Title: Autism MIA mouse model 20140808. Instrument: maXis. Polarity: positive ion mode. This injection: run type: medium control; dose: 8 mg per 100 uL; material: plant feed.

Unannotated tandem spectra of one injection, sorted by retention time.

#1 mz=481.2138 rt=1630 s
m/e, height
95.0550, 25
133.9388, 26
226.9480, 25
335.1579, 52
336.1501, 25
339.1442, 27
371.3452, 33
387.1866, 31
396.1612, 25
435.2031, 42
436.2125, 36
441.1172, 26
448.9255, 28
457.2019, 25
462.2512, 27
471.2271, 51
471.7307, 46
481.2119, 100

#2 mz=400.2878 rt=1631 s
m/e, height
107.0482, 63
163.1122, 39
164.1229, 37
202.1240, 99
267.1205, 71
268.1275, 95
285.1332, 76
286.1359, 100
287.1446, 41
290.9047, 63
330.8734, 38
333.0585, 38
342.1987, 53
352.8806, 46
360.9668, 48
389.2009, 38
393.0360, 39
400.2833, 37

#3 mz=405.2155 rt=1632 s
m/e, height
99.0400, 29
107.0850, 33
136.9304, 30
193.0761, 31
201.0386, 33
227.1065, 38
243.0873, 29
248.9553, 40
253.0454, 41
303.0925, 29
329.8860, 30
332.8766, 34
341.2422, 30
344.1952, 33
379.0421, 38
383.0877, 30
403.3544, 34
405.2161, 100

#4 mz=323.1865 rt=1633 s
m/e, height
155.0845, 44
163.1093, 62
176.8977, 44
183.0666, 38
185.9303, 40
191.0886, 41
216.0055, 46
216.1459, 40
255.0902, 41
269.0697, 41
269.9113, 48
278.9064, 46
284.9812, 65
285.2735, 100
301.0943, 40
302.9228, 42
319.9909, 44
323.1896, 62

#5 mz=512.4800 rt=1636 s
m/e, height
127.0325, 33
131.0882, 37
170.1574, 77
242.9325, 49
244.8957, 35
257.0956, 38
261.0268, 34
325.0023, 34
326.3092, 35
329.3013, 45
378.3302, 41
420.2941, 34
423.1696, 34
425.8496, 39
446.1567, 39
469.8681, 42
495.1401, 36
512.4845, 100

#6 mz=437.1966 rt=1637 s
m/e, height
98.9747, 79
131.0008, 91
170.9957, 55
190.0535, 50
191.0364, 49
228.0577, 49
323.8951, 67
345.8872, 51
368.8772, 60
371.2681, 53
377.9741, 55
404.8578, 53
415.9096, 50
419.2383, 49
420.2407, 65
431.8586, 50
435.2180, 81
437.1955, 100

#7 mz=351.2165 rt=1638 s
m/e, height
181.0512, 33
193.1618, 31
197.0456, 28
203.0912, 27
217.0738, 27
231.0863, 30
236.9953, 32
248.0962, 35
256.8658, 40
294.0472, 27
302.0819, 33
310.1834, 30
310.9125, 34
322.7470, 37
327.8697, 33
339.8914, 30
349.1967, 44
351.2116, 100

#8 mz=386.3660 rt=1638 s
m/e, height
136.9291, 32
139.1350, 30
140.9284, 30
143.1103, 55
240.9894, 31
256.0632, 30
265.0750, 35
272.8872, 33
277.2083, 31
307.0876, 37
336.2746, 35
336.8912, 32
337.0482, 33
341.8560, 30
358.1943, 39
366.6911, 34
375.3685, 32
386.3624, 100

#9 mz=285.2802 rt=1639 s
m/e, height
103.0736, 36
117.0953, 36
136.9337, 36
139.1513, 39
153.1241, 37
172.0428, 44
185.1175, 37
206.8755, 37
219.0945, 38
219.8135, 39
230.9321, 39
231.0953, 39
233.9036, 46
259.9190, 44
261.9624, 44
269.9206, 44
270.9161, 39
285.2780, 100

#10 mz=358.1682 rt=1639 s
m/e, height
145.0619, 17
156.0421, 16
170.9592, 14
174.0364, 14
194.9016, 14
217.0423, 13
220.0642, 19
236.9523, 13
241.1591, 14
251.1158, 16
290.1888, 16
308.8991, 13
317.1778, 17
336.0520, 19
338.8910, 14
352.1929, 14
355.0332, 14
358.1638, 100

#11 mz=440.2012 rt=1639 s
m/e, height
191.0365, 59
191.1958, 49
217.9567, 53
219.0134, 58
268.1243, 57
278.1595, 73
293.0539, 57
345.8871, 53
353.2089, 58
355.8678, 51
396.0299, 50
403.0388, 55
411.9395, 57
414.8352, 60
415.0094, 56
423.1363, 50
423.6888, 55
440.1959, 100

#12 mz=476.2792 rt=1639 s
m/e, height
131.0835, 17
133.8948, 17
169.0170, 18
189.0950, 17
203.0656, 18
287.1205, 17
309.1858, 17
335.2617, 100
340.8931, 18
350.1764, 21
397.9797, 20
400.9930, 24
426.8429, 18
435.9850, 19
446.8874, 20
451.1230, 21
452.6578, 19
467.8993, 18

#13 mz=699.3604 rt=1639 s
m/e, height
188.1035, 16
277.0957, 13
289.1361, 16
328.8860, 14
347.1126, 17
422.8663, 15
438.1930, 14
439.3624, 22
461.4767, 15
480.4678, 16
537.3115, 14
551.6796, 13
632.5436, 15
637.4051, 19
655.7124, 14
676.6412, 15
679.0906, 19
699.3563, 100

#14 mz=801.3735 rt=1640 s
m/e, height
95.0916, 21
122.0560, 20
130.1515, 19
199.0243, 23
203.0175, 36
212.0192, 22
220.0405, 19
337.2718, 77
338.2754, 20
361.0357, 50
362.0395, 28
396.0892, 19
538.2957, 46
556.3015, 53
619.2133, 20
731.9908, 19
784.3824, 27
801.3659, 100

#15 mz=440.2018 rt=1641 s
m/e, height
167.9971, 47
191.0385, 79
219.0591, 46
254.0587, 45
270.2815, 100
271.2846, 72
278.1594, 49
286.0161, 46
302.0820, 48
305.8583, 53
335.7894, 46
359.2639, 48
366.3215, 56
415.0296, 47
419.1721, 59
437.1937, 54
438.1944, 54
440.1981, 98

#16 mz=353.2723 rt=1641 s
m/e, height
133.1042, 27
211.0646, 47
243.8506, 36
251.8949, 32
258.9707, 28
261.1228, 28
261.2239, 100
267.1578, 34
279.0757, 34
279.1488, 37
279.2451, 28
295.2864, 32
305.3784, 34
319.0450, 31
320.3929, 32
337.3877, 32
351.2060, 98
353.2704, 60

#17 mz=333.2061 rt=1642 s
m/e, height
159.0202, 27
171.1179, 27
173.0905, 27
188.0844, 31
206.1011, 33
220.9355, 25
251.9076, 26
258.8992, 32
273.1238, 30
275.1986, 26
276.9048, 49
290.9008, 29
294.9046, 29
312.9257, 30
321.8329, 33
331.0972, 27
331.1852, 44
333.2021, 100

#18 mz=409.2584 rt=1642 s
m/e, height
140.0467, 45
187.0248, 41
240.9924, 39
241.9444, 39
264.0009, 38
285.1054, 42
303.1755, 45
318.6616, 46
323.2252, 100
333.0181, 44
347.1646, 44
350.8555, 47
358.1624, 41
358.6700, 48
383.0604, 41
385.0327, 47
406.7849, 39
409.2601, 100

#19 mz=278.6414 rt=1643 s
m/e, height
104.1051, 45
163.1196, 52
177.0459, 51
180.9435, 74
181.9623, 46
183.1070, 48
190.0865, 61
193.0513, 48
201.9110, 50
202.9523, 49
215.1149, 52
216.9391, 63
227.9256, 50
234.9665, 50
237.1270, 47
240.1009, 100
254.1413, 51
257.9723, 71

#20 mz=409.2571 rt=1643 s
m/e, height
105.0672, 34
184.0826, 36
185.0797, 42
207.1303, 41
295.7243, 48
318.8925, 38
351.3761, 35
352.1595, 39
358.1685, 65
359.1626, 35
359.2455, 100
375.6730, 37
376.0008, 36
381.8508, 37
385.0328, 37
394.6895, 34
399.2029, 54
409.2528, 83

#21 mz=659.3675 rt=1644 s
m/e, height
119.0860, 100
171.1076, 98
205.0004, 83
298.1852, 76
335.2582, 78
337.9727, 83
429.8564, 81
445.6817, 71
472.6657, 75
480.2868, 75
483.0918, 71
497.3219, 78
501.0435, 88
531.7748, 97
548.1677, 95
570.2822, 76
585.1639, 76
614.3976, 83

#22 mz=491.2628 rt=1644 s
m/e, height
238.9958, 36
248.2497, 35
296.9534, 41
347.8506, 51
358.1680, 40
366.1544, 39
385.1733, 38
401.1675, 52
419.1774, 85
421.1872, 35
428.1673, 41
437.1907, 75
442.2010, 58
443.2010, 65
462.2164, 36
462.8152, 35
489.2314, 43
491.2653, 100

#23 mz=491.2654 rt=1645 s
m/e, height
191.0336, 25
328.6516, 25
366.1542, 27
371.3370, 25
378.2641, 32
392.8619, 32
401.1643, 51
414.2319, 31
419.1718, 75
420.1768, 57
420.6892, 30
425.1869, 30
437.1917, 61
438.1898, 39
443.1992, 35
444.2651, 30
457.2438, 26
491.2618, 100

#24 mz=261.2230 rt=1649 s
m/e, height
121.0999, 53
128.0588, 63
128.9472, 51
135.1150, 54
154.9433, 53
158.0440, 53
177.0193, 60
184.0690, 59
188.0789, 52
199.9205, 66
209.0151, 54
211.0675, 58
212.9296, 78
227.1084, 100
230.9161, 69
246.0483, 59
250.9488, 57
254.1172, 59

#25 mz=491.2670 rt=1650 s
m/e, height
104.1050, 38
210.0919, 36
241.9175, 38
325.3928, 36
383.1517, 52
384.1548, 47
401.1681, 56
419.1792, 40
420.1844, 84
421.1682, 41
424.1815, 43
431.2161, 100
437.1805, 56
439.1982, 54
442.1798, 51
444.1895, 39
445.1063, 37
446.2052, 39

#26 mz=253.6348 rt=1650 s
m/e, height
111.1171, 57
112.9918, 64
185.0822, 68
205.1227, 61
206.0353, 57
208.1619, 74
210.1813, 55
211.9265, 61
212.9199, 76
215.1993, 56
215.9177, 57
216.9342, 98
217.9383, 66
219.2093, 72
219.9402, 61
221.9328, 100
230.9318, 56
235.9479, 85

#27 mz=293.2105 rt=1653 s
m/e, height
95.0916, 100
112.9930, 82
143.0804, 86
163.1118, 73
181.9889, 98
184.0731, 86
184.0986, 91
188.9746, 93
192.9627, 89
200.9482, 89
216.9799, 77
245.1443, 87
254.1379, 91
256.9198, 84
262.0396, 95
267.8962, 87
282.1107, 75
285.1757, 80

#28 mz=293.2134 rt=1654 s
m/e, height
119.0165, 50
136.0739, 42
155.9973, 47
161.0835, 40
162.9493, 49
171.0814, 43
184.0755, 100
185.0742, 41
216.9067, 44
240.0968, 42
248.9457, 46
254.1284, 54
258.0369, 40
263.1418, 69
277.9040, 44
279.9203, 43
291.1450, 40
293.2131, 40

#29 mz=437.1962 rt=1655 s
m/e, height
104.1091, 18
205.1997, 18
231.1527, 17
242.9538, 19
247.0133, 18
249.1764, 18
263.1419, 19
335.0901, 22
342.2567, 19
349.1711, 21
378.8715, 28
382.8656, 21
391.3534, 19
401.8257, 19
417.1352, 19
418.7617, 21
418.8390, 24
437.1971, 100

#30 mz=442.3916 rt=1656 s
m/e, height
113.9954, 48
164.9767, 40
170.9928, 39
191.1795, 39
203.1782, 58
297.9655, 50
301.3706, 42
321.1234, 39
365.1390, 40
383.0567, 75
411.1936, 39
418.1356, 41
422.7276, 51
426.4982, 47
433.7498, 44
434.2055, 43
435.6823, 44
442.3882, 100

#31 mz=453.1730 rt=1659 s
m/e, height
134.0628, 31
182.8029, 34
219.1828, 33
241.1034, 31
341.2298, 33
346.8679, 33
347.8503, 31
356.3857, 31
359.2676, 33
360.8490, 52
374.9136, 33
401.8456, 31
418.0374, 37
424.3481, 34
433.1530, 34
434.4911, 36
442.5252, 35
453.1695, 100

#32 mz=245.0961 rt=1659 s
m/e, height
95.0858, 43
110.9746, 42
117.0350, 42
159.0577, 41
163.0077, 41
169.0533, 100
188.8516, 47
199.1478, 40
206.1381, 37
207.0729, 48
207.1434, 44
211.9178, 37
215.0506, 38
221.0921, 53
225.1145, 44
234.1195, 37
236.0919, 69
245.0979, 90

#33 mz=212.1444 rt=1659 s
m/e, height
115.9681, 34
133.0675, 45
133.9801, 100
158.9589, 34
162.0188, 37
163.9588, 39
167.0883, 36
170.9384, 37
173.9288, 34
175.9597, 34
179.0867, 38
185.1012, 34
191.9390, 34
192.1347, 48
193.0953, 38
193.9697, 48
194.1027, 68
198.1358, 36

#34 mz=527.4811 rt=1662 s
m/e, height
202.1241, 29
217.1499, 37
240.9398, 29
256.2636, 29
311.2841, 31
333.2068, 30
355.0316, 29
369.1975, 33
382.7178, 32
383.1965, 29
440.2020, 32
444.1837, 32
453.6696, 31
469.1650, 43
476.6606, 30
520.5649, 33
524.2745, 34
527.4755, 100

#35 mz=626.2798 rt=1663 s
m/e, height
347.1126, 21
354.2339, 23
357.1508, 23
374.9099, 21
391.0270, 22
397.2024, 24
436.2550, 30
501.0522, 26
548.7823, 23
554.1115, 35
555.2545, 22
558.2205, 31
560.8080, 26
573.1068, 26
574.6219, 28
596.7969, 22
624.0137, 25
626.2740, 100

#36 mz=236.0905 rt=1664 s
m/e, height
93.0680, 62
119.0860, 55
121.0649, 61
123.0800, 54
130.9788, 54
133.0699, 52
135.0804, 100
139.1138, 51
146.8859, 51
149.1387, 56
181.0806, 58
184.0880, 56
187.9590, 73
192.9324, 61
193.9504, 51
197.0344, 60
200.9455, 63
201.9477, 64

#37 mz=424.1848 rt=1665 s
m/e, height
57.0491, 43
98.0626, 47
173.1062, 46
224.9983, 44
231.0319, 45
254.1032, 55
313.1645, 45
355.8792, 47
369.1976, 44
374.0248, 46
380.0340, 49
380.7107, 50
383.0530, 45
392.1094, 52
394.0534, 44
401.1686, 90
416.0718, 44
419.1722, 100

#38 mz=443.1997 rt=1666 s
m/e, height
119.0880, 30
131.0015, 33
136.9267, 31
159.1145, 36
184.0689, 31
209.0323, 38
240.9953, 31
260.0087, 32
280.1465, 32
311.9828, 32
330.0664, 36
347.0754, 35
368.8917, 32
401.1721, 46
403.1245, 38
419.1804, 100
437.1865, 60
440.1936, 34

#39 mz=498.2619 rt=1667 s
m/e, height
95.0858, 56
173.1349, 55
176.9875, 55
267.0961, 49
335.1811, 49
377.3786, 57
390.3703, 59
390.8459, 66
401.1669, 80
409.1711, 53
414.3127, 50
414.7582, 55
415.1674, 52
415.5119, 52
437.1111, 63
455.2159, 100
484.2769, 56
496.4492, 55

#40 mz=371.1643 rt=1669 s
m/e, height
107.0849, 24
128.1601, 20
133.1019, 19
149.1288, 20
233.2226, 27
259.2428, 19
262.8999, 20
279.0956, 23
316.1490, 25
319.0982, 20
332.0495, 23
335.2210, 20
336.9129, 22
342.1537, 20
354.8801, 20
355.0232, 21
360.0899, 23
371.1634, 100

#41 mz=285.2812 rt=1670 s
m/e, height
121.0998, 28
169.0582, 32
173.1637, 32
187.1770, 29
218.8972, 29
220.0641, 29
232.8947, 38
233.8867, 29
239.9343, 40
250.9077, 49
251.9043, 38
255.8020, 32
260.9878, 31
261.0424, 30
269.9205, 57
270.0883, 31
283.0568, 39
285.2770, 100

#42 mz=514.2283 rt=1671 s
m/e, height
104.1070, 44
125.0449, 35
151.8763, 36
184.0743, 100
303.0333, 38
321.8755, 39
434.1677, 35
450.4387, 33
453.1740, 34
466.7726, 40
471.2068, 70
471.4940, 41
484.9729, 41
485.4768, 39
502.2413, 37
502.7480, 57
511.9604, 34
514.2315, 50

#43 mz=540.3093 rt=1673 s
m/e, height
104.1069, 93
180.9603, 27
184.0767, 89
296.1554, 29
311.2142, 26
335.2636, 38
337.3003, 33
359.8827, 27
430.3514, 33
465.2789, 28
481.2338, 63
489.4822, 48
506.1138, 35
507.4955, 89
507.9993, 48
521.4506, 28
537.3047, 28
540.3041, 100

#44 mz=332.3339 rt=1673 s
m/e, height
91.0528, 26
137.0618, 22
158.0986, 21
180.0757, 20
204.1413, 24
229.0560, 20
240.2684, 39
269.9187, 23
276.9171, 27
277.2150, 19
288.8928, 24
294.9586, 19
295.2080, 19
297.9173, 19
303.2276, 27
308.9027, 21
314.9658, 25
332.3319, 100

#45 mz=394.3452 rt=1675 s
m/e, height
137.0175, 24
201.1683, 25
243.0997, 24
247.0853, 26
250.0423, 24
255.0711, 25
291.2164, 25
298.9927, 28
318.8831, 28
330.8693, 24
333.2178, 27
345.0222, 28
358.8872, 26
368.8728, 39
370.2072, 34
377.9121, 24
386.0168, 28
394.3401, 100

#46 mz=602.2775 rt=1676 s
m/e, height
104.1063, 55
105.1120, 37
161.9606, 35
204.0445, 35
204.9547, 37
299.2678, 35
305.0518, 37
317.1755, 93
342.2935, 35
355.1440, 41
469.7338, 36
487.1700, 37
499.3261, 47
506.2253, 43
541.3016, 34
555.7606, 36
556.2687, 59
602.2822, 100

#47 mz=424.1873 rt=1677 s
m/e, height
181.9729, 42
211.0675, 42
258.1264, 57
265.9596, 54
274.9741, 42
279.1396, 85
324.1490, 48
373.2518, 49
388.3060, 52
393.8242, 41
394.7563, 46
399.8784, 46
401.1752, 88
402.1687, 45
404.1735, 52
406.9332, 50
419.1869, 100
424.1842, 45

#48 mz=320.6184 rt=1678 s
m/e, height
154.9432, 86
161.9631, 72
193.9419, 83
230.1135, 88
245.1048, 89
251.9137, 80
252.9122, 77
272.0093, 95
279.0722, 72
279.1454, 72
282.0706, 75
289.1562, 80
291.1415, 74
299.1232, 75
307.1221, 100
307.1674, 85
311.8703, 77
317.1737, 74

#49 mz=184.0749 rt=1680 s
m/e, height
97.9582, 48
111.0144, 42
116.9317, 29
124.9746, 63
125.9830, 30
133.9807, 100
134.9786, 39
142.9833, 93
143.9988, 63
152.9542, 37
154.0927, 36
157.9709, 33
162.0137, 31
163.0711, 33
164.9675, 25
168.9237, 40
172.9674, 33
174.9901, 33

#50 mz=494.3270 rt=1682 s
m/e, height
124.9980, 13
147.1172, 13
157.0497, 14
170.2161, 15
184.0741, 100
185.0748, 13
219.1708, 15
339.6892, 14
351.8939, 13
369.1474, 13
382.4645, 14
399.0195, 17
426.7150, 12
435.0713, 14
443.1903, 13
444.2922, 13
492.7916, 16
494.3264, 16

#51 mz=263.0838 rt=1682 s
m/e, height
93.0755, 22
129.0487, 19
135.9438, 22
173.0380, 19
180.1849, 26
200.1622, 20
207.0899, 23
219.0943, 19
234.0773, 23
235.0849, 19
236.0879, 23
248.9455, 17
250.0734, 20
251.1029, 17
259.9091, 23
261.1335, 33
261.1579, 18
263.0826, 100

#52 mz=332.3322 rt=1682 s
m/e, height
118.9209, 100
161.9655, 76
162.0161, 76
184.0742, 62
189.2236, 68
197.0006, 97
240.2758, 62
241.0693, 71
258.9928, 80
262.9481, 68
268.9551, 67
272.9000, 62
278.0828, 64
286.0663, 76
293.7876, 73
313.2018, 76
321.0658, 65
332.3295, 83

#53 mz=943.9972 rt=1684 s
m/e, height
104.1062, 70
159.0276, 75
203.1761, 64
264.2723, 77
329.1492, 77
442.3871, 65
477.2947, 64
493.0570, 71
541.3109, 65
542.3201, 100
602.0753, 65
646.3845, 70
751.8728, 64
785.7763, 83
797.4608, 72
819.3795, 64
903.6653, 65
913.9183, 65

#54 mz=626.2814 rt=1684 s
m/e, height
104.1116, 45
105.1018, 31
282.0072, 48
338.1699, 31
341.1833, 66
355.1364, 32
356.9717, 33
366.0589, 37
371.1567, 44
381.2833, 30
429.8313, 34
453.8051, 35
464.6652, 31
468.1789, 33
549.1503, 31
591.3284, 32
624.3066, 35
626.2748, 100

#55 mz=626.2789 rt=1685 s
m/e, height
104.1093, 24
206.1182, 27
240.9738, 28
258.0498, 27
335.0574, 25
341.1778, 100
342.1758, 33
365.1463, 23
462.1734, 22
477.1646, 28
505.2548, 24
513.0278, 25
518.7560, 24
529.0740, 25
558.2016, 22
580.2679, 45
583.2936, 23
626.2732, 83

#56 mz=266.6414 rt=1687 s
m/e, height
112.9888, 72
118.9405, 72
121.0189, 78
129.0511, 76
130.0630, 78
136.9281, 99
156.9767, 70
162.9493, 69
180.0730, 94
184.0749, 76
200.1230, 75
202.8956, 66
208.0960, 100
217.0825, 72
221.1543, 81
240.1073, 72
244.0961, 66
250.9677, 66

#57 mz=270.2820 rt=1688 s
m/e, height
97.9680, 38
102.9232, 32
129.0713, 37
136.9297, 100
145.0834, 43
153.1437, 37
154.9437, 73
159.9494, 29
168.9806, 29
172.9543, 37
192.9564, 34
210.9720, 39
212.1379, 44
219.9254, 35
242.0617, 32
243.0747, 32
246.9663, 32
251.0905, 31

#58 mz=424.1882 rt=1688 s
m/e, height
136.9327, 70
214.9164, 69
222.9086, 77
224.0504, 64
238.9464, 66
294.2175, 64
296.1551, 69
336.2195, 86
343.6637, 66
345.1992, 66
370.1112, 75
392.1012, 66
397.3329, 75
402.8389, 64
414.3490, 69
419.1783, 100
420.1913, 70
421.3520, 66

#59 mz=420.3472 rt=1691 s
m/e, height
110.1006, 35
143.1043, 42
158.1185, 62
159.1181, 41
160.1207, 42
172.9519, 36
241.0851, 42
284.1291, 49
291.1365, 45
292.1506, 35
333.0073, 42
376.1898, 39
377.1857, 38
387.8479, 41
390.3510, 38
398.1743, 36
410.6895, 40
420.3459, 100

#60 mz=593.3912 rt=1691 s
m/e, height
96.9256, 20
166.0539, 22
184.0664, 18
244.0589, 21
262.0817, 17
341.1966, 24
372.1731, 19
376.0779, 25
384.2799, 20
426.8267, 21
454.1869, 20
463.8170, 18
487.8071, 18
508.9950, 18
545.1589, 18
572.1361, 17
572.2836, 31
593.3863, 100
